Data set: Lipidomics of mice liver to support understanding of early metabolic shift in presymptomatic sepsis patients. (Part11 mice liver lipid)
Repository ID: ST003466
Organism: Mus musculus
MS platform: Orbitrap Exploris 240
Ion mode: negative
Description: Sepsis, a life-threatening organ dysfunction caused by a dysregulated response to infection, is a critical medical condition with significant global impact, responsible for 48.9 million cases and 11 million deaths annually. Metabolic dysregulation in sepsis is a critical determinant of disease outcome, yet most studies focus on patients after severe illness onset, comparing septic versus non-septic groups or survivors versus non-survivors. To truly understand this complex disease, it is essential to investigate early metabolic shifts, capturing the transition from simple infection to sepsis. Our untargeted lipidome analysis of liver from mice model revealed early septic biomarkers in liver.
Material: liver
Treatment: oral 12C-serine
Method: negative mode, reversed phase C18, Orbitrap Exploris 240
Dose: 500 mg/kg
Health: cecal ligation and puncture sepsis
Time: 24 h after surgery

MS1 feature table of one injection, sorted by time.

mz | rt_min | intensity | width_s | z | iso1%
553.049 | 1.07 | 3.2e5 | 4 | 1 | 48
1083.662 | 1.07 | 2.6e5 | 3 | 1 | 32
511.962 | 1.07 | 2.3e5 | 3 | 1 | 42
700.305 | 1.07 | 2.3e5 | 4 | 1 | 29
824.246 | 1.07 | 2.1e5 | 3 | - | -
517.967 | 1.07 | 1.9e5 | 3 | - | -
1019.609 | 1.07 | 1.8e5 | 3 | - | -
680.299 | 1.07 | 1.7e5 | 3 | - | -
507.939 | 1.07 | 1.7e5 | 3 | - | -
892.232 | 1.07 | 1.6e5 | 3 | 1 | 36
830.262 | 1.07 | 1.6e5 | 4 | 1 | 39
571.973 | 1.07 | 1.5e5 | 3 | 1 | 54
496.268 | 1.07 | 1.4e5 | 3 | - | -
622.289 | 1.07 | 1.3e5 | 3 | - | -
547.074 | 1.07 | 1.1e5 | 3 | - | -
648.291 | 1.07 | 1.1e5 | 3 | - | -
684.260 | 1.07 | 1.0e5 | 4 | - | -
778.247 | 1.07 | 9.1e4 | 4 | - | -
475.071 | 1.07 | 8.3e4 | 3 | - | -
768.229 | 1.07 | 8.0e4 | 4 | - | -
748.289 | 1.07 | 6.7e4 | 4 | - | -
630.236 | 1.08 | 3.9e5 | 3 | 1 | 28
568.265 | 1.08 | 3.7e5 | 3 | - | -
698.223 | 1.08 | 2.1e5 | 3 | - | -
616.247 | 1.08 | 1.6e5 | 3 | - | -
319.228 | 1.08 | 1.2e5 | 4 | - | -
598.246 | 1.08 | 8.4e4 | 3 | - | -
760.194 | 1.08 | 8.3e4 | 3 | - | -
766.211 | 1.08 | 7.4e4 | 3 | - | -
348.984 | 1.08 | 7.2e4 | 8 | - | -
828.182 | 1.08 | 7.1e4 | 3 | - | -
222.028 | 1.08 | 6.4e4 | 10 | - | -
450.262 | 1.09 | 3.9e5 | 4 | 1 | 26
318.023 | 1.09 | 6.4e4 | 10 | - | -
535.019 | 1.10 | 8.5e4 | 5 | - | -
597.305 | 1.10 | 7.7e4 | 3 | - | -
606.236 | 1.11 | 2.1e5 | 3 | 1 | 26
544.266 | 1.11 | 1.7e5 | 3 | 1 | 29
674.223 | 1.11 | 8.9e4 | 6 | - | -
592.244 | 1.11 | 7.6e4 | 2 | - | -
